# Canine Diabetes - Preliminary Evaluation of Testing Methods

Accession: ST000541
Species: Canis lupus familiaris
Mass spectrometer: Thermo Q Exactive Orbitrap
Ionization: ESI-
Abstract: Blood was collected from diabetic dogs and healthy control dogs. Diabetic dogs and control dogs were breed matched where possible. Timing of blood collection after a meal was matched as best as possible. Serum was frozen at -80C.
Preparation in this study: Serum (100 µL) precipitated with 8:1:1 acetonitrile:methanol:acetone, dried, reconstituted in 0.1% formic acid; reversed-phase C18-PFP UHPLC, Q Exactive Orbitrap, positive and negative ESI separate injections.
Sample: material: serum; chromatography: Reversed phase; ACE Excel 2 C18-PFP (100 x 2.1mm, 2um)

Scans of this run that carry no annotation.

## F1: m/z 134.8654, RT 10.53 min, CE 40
53.2093/1, 63.6814/1, 68.3470/1, 76.4715/2, 82.8977/1, 134.8657/100

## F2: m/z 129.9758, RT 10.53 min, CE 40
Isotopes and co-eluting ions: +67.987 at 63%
61.9877/100, 65.0137/3, 89.0145/2

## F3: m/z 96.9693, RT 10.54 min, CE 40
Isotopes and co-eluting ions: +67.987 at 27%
78.9585/100, 96.9694/17

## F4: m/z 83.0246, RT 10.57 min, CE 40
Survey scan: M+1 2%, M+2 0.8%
68.0008/2, 83.0247/100

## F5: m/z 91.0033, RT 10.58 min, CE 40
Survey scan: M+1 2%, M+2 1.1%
50.7042/32, 51.1446/37, 65.0139/100, 66.9133/30

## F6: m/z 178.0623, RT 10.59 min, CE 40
59.0132/41, 71.0133/25, 90.9247/14, 91.9229/13, 97.1305/12, 122.9597/100, 150.9539/80

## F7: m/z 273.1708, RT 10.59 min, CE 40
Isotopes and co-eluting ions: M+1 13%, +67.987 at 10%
59.0130/100, 80.5606/91, 94.2952/85, 96.8431/93, 242.2748/92

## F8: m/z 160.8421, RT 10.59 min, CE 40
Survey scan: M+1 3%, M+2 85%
59.0132/13, 73.0291/12, 85.0290/8, 104.9861/10, 132.9811/11, 160.8423/100

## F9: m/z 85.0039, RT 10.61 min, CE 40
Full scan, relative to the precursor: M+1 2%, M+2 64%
57.9927/5, 85.0039/100

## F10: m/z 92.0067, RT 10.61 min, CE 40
65.0139/100

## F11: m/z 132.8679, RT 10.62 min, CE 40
54.2266/1, 68.8232/1, 70.4143/1, 72.2201/1, 75.8282/1, 78.5306/1, 78.9586/2, 87.1467/1, 96.9697/2, 132.8680/100

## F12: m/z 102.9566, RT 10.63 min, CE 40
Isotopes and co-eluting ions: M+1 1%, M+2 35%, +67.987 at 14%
59.0132/100, 59.0689/10, 61.9878/18, 74.9613/43, 75.0035/13, 94.0701/11, 102.9566/14

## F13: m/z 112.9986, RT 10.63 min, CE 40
68.9952/100

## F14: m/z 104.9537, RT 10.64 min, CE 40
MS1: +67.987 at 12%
53.2725/87, 78.5783/84, 79.8162/87, 104.9534/100

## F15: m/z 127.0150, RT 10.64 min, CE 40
82.9461/80, 127.0151/100

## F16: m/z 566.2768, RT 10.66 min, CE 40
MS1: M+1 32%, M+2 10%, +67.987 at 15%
79.9570/10, 80.9650/5, 106.9808/7, 124.0076/6, 498.2905/100, 499.2948/2, 566.2827/2

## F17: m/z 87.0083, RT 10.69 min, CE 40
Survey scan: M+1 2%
51.5933/7, 70.6280/7, 87.0084/100

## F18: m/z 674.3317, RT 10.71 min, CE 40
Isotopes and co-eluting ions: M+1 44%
79.9569/15, 160.1057/10, 398.9647/11, 498.2887/100, 553.0196/12, 570.3262/11, 616.3950/12, 674.3275/18

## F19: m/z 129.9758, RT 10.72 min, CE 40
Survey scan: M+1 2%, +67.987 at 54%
61.9878/100, 65.0139/9, 92.0869/3, 100.8623/2

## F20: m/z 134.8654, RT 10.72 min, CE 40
65.0140/2, 69.9410/1, 131.0181/1, 134.8657/100

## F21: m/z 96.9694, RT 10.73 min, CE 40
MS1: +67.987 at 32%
78.9585/100, 96.9694/17

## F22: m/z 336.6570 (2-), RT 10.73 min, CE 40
66.0880/85, 85.0292/100, 107.9842/88, 111.4672/79, 172.3666/99, 192.4300/87, 235.3221/95, 261.1145/100

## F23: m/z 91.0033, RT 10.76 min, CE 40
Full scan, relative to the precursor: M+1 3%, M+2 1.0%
53.0778/55, 65.0139/100, 75.0607/52

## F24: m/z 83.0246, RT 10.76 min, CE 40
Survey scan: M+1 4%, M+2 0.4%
66.9585/1, 68.0010/2, 83.0247/100

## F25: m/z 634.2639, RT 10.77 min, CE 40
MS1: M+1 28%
79.9568/7, 106.9807/7, 270.2963/5, 498.2916/100, 596.4306/6

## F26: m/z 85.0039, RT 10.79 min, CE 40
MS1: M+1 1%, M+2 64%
57.9927/7, 85.0039/100

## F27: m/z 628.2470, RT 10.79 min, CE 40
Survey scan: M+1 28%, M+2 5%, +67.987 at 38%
62.8999/6, 106.9813/17, 118.8403/7, 124.0078/32, 289.1797/8, 305.8702/8, 349.1716/8, 411.6793/7, 422.2689/8, 498.2943/9, 536.2349/100, 582.2435/31

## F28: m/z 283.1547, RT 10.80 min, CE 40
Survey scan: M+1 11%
66.8531/80, 82.8390/90, 92.0871/90, 234.0319/100, 276.5982/94

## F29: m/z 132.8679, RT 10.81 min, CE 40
65.0139/2, 91.0295/1, 96.9695/3, 106.0409/1, 119.0119/1, 132.8680/100

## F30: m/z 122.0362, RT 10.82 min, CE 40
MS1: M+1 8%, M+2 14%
61.9877/100, 63.9616/10, 69.9054/10, 94.9805/13, 122.0360/22

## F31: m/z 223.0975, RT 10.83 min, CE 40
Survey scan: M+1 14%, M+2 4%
91.1066/43, 96.9595/73, 143.0503/91, 161.0959/63, 179.1076/40, 223.1003/100

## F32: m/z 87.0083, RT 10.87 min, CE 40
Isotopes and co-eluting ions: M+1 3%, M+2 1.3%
64.3418/7, 82.3969/8, 87.0084/100

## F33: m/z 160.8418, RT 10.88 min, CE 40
59.0131/7, 73.0287/6, 85.0292/7, 92.0862/6, 103.9894/5, 104.9862/12, 160.8424/100

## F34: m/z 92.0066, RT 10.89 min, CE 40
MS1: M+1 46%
65.0140/100

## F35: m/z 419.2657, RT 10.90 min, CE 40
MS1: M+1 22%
59.9856/38, 75.0083/92, 79.0785/49, 85.0291/49, 92.0810/61, 125.1413/45, 151.1942/48, 193.9686/46, 419.2679/100

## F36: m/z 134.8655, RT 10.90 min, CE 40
65.0139/2, 65.9980/1, 92.0253/2, 134.8656/100

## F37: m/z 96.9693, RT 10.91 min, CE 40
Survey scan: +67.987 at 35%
78.9585/100, 96.9691/16

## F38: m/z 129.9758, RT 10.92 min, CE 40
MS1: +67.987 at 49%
61.9877/100, 65.0139/4

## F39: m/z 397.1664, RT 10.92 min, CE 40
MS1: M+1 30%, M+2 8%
79.9570/100, 135.1230/9, 149.0279/9, 176.9583/10, 199.1336/21, 227.0081/10, 329.2336/94, 358.2730/10, 397.1675/36

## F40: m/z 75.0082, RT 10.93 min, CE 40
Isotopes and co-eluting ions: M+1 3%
50.1937/5, 54.9081/3, 60.3370/3, 75.0083/100

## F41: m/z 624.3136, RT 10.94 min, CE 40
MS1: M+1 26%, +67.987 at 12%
106.0408/13, 112.9862/100, 187.7827/13, 213.2315/14, 386.3375/13, 389.6890/13, 584.4865/17

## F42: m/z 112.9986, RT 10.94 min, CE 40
68.9952/100

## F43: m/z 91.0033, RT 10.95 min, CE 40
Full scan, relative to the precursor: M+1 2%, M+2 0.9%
50.8903/21, 65.0140/100, 72.3512/23, 74.2664/24, 78.0557/23, 78.5727/24, 85.2192/24

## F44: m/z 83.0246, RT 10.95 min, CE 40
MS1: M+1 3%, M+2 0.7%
56.0006/1, 68.0010/2, 83.0247/100

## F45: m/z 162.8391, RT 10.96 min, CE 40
70.9463/5, 92.0807/7, 94.9805/6, 118.9929/56, 121.0436/6, 121.0520/32, 138.8356/5, 162.8392/100

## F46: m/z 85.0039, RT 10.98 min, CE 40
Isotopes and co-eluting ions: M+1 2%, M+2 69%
57.9927/2, 85.0039/100

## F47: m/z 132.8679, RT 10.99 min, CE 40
65.0140/2, 96.9695/3, 106.0413/3, 132.8680/100

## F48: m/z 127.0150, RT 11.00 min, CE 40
82.9458/60, 85.0403/61, 127.0150/100

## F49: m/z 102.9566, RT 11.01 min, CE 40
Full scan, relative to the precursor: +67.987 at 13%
57.0342/10, 59.0132/100, 61.9875/12, 74.9613/41

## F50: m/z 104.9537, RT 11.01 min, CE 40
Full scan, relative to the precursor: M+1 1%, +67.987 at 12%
52.0744/82, 58.6984/92, 61.7778/83, 66.6091/100, 80.1419/83, 97.2618/100

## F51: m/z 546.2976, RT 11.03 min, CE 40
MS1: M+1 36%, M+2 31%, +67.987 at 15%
228.0032/23, 271.2278/100, 354.1154/26, 474.7775/26

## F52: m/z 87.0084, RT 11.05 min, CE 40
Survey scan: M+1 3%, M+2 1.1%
56.2542/6, 75.2219/6, 87.0083/100

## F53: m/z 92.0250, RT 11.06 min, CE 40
65.0139/100, 92.0250/50

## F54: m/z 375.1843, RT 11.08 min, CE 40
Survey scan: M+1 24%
63.9618/38, 79.9570/85, 90.0183/4, 92.0800/7, 125.0597/4, 125.0974/6, 127.1129/5, 157.9732/4, 191.0749/20, 201.1137/35, 225.2835/4, 266.9808/4, 329.2333/100, 375.1830/17

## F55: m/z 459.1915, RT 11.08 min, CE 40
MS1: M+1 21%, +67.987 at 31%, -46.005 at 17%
118.9661/19, 181.9113/16, 257.0706/35, 285.0647/85, 298.8491/19, 413.1846/100

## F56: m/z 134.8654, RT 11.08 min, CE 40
65.0139/1, 67.0412/1, 85.0473/1, 134.8657/100

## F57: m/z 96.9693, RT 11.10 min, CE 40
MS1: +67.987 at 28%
78.9585/100, 96.9692/16

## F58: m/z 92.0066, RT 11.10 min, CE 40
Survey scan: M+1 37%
65.0140/100

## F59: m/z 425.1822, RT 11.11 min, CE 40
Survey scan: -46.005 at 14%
110.9890/100, 174.4532/92, 247.8181/100, 315.7591/91

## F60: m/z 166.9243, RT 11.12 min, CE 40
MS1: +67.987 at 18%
62.3906/8, 95.0319/9, 110.9345/39, 114.2335/9, 138.9299/100

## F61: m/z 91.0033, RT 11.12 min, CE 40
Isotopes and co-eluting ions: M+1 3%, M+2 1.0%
51.2287/67, 51.4902/55, 51.7570/64, 57.2269/58, 65.0141/100, 86.4840/63

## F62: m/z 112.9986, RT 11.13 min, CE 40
68.9952/100

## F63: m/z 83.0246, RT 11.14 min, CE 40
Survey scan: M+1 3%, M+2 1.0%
66.9587/1, 68.0008/2, 83.0247/100

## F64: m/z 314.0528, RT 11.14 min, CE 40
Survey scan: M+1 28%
79.9574/22, 92.0807/12, 93.0001/11, 204.0489/100, 284.0043/20

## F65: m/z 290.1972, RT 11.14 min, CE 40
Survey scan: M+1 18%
52.9873/72, 55.7088/90, 74.8135/84, 82.8123/75, 103.0601/84, 170.2727/82, 229.3440/100

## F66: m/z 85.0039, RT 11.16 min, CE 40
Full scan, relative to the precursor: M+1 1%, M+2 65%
57.9927/6, 85.0039/100

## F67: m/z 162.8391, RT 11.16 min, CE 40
89.9484/8, 94.9810/10, 99.1084/10, 118.8954/9, 118.9929/76, 121.0524/34, 162.8387/100

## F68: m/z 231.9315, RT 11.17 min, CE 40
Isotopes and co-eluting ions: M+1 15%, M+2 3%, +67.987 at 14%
56.0644/46, 68.9955/85, 99.9258/100, 136.9325/97, 152.0602/55

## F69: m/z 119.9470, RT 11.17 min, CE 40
61.9878/100, 65.0141/4

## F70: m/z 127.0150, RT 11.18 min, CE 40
76.8516/91, 91.5172/90, 102.8518/100, 107.1662/80, 124.5030/90

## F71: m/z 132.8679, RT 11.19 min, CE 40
51.2507/1, 96.9698/1, 106.0412/2, 132.8679/100

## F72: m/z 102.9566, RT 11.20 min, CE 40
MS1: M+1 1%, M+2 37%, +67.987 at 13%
59.0132/100, 61.9879/16, 74.9614/30, 89.9253/17

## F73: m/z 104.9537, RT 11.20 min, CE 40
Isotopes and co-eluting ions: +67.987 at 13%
51.9269/91, 55.7078/93, 75.0076/100

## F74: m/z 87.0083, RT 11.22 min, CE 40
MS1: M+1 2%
50.4092/6, 57.5005/7, 64.1683/7, 69.4819/6, 73.0126/6, 87.0084/100

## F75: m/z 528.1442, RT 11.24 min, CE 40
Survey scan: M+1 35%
98.1337/69, 132.0459/100, 213.2495/57, 273.1044/70

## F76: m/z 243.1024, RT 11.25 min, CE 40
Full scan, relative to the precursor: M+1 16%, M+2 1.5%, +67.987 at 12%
118.9664/44, 146.9610/100, 174.9560/32, 181.1601/3, 199.1131/90, 243.1024/31

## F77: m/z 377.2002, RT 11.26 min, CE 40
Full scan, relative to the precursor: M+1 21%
60.9114/8, 63.9618/60, 79.9570/100, 80.9650/32, 91.9819/8, 207.1061/39, 289.3207/10, 295.2270/12, 297.2420/10, 377.2025/47

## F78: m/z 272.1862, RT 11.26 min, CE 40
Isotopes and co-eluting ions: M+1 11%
59.8572/78, 69.2231/100, 84.0610/99, 93.0351/85, 106.5554/81

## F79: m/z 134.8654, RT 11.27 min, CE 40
65.0137/2, 92.0249/1, 134.8656/100

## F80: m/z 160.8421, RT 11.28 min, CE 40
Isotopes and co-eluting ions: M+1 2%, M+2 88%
59.0129/9, 73.0290/29, 85.0291/14, 104.9863/8, 132.9818/8, 160.8423/100

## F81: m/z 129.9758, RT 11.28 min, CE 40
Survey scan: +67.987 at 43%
61.9878/100, 83.2652/2, 119.7548/2

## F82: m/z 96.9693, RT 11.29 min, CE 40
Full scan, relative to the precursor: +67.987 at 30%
78.9585/100, 96.9694/18

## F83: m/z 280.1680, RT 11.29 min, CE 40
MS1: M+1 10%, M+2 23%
60.0213/76, 126.0471/98, 149.9114/90, 207.2077/100

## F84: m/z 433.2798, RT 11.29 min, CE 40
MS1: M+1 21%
75.0086/100, 96.0217/71, 200.8499/71, 337.8542/69

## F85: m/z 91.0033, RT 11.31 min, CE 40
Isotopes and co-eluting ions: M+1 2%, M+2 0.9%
52.5738/84, 55.3788/90, 56.9533/100, 62.4682/80, 75.6794/92

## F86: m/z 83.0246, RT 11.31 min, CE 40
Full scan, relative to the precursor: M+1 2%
66.9587/1, 72.1064/1, 83.0247/100

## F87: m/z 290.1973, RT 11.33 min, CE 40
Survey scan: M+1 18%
54.2056/72, 79.5423/70, 84.2576/100, 104.1726/71, 118.2802/68, 227.5649/83

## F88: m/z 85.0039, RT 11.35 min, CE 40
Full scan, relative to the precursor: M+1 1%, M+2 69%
57.9925/8, 85.0039/100

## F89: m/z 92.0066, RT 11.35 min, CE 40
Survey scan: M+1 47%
65.0139/100

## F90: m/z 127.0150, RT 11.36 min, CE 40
85.0402/80, 127.0151/100

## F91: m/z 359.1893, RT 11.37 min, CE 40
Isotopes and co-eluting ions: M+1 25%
79.9569/100, 125.9081/2, 173.0564/2, 359.1910/11
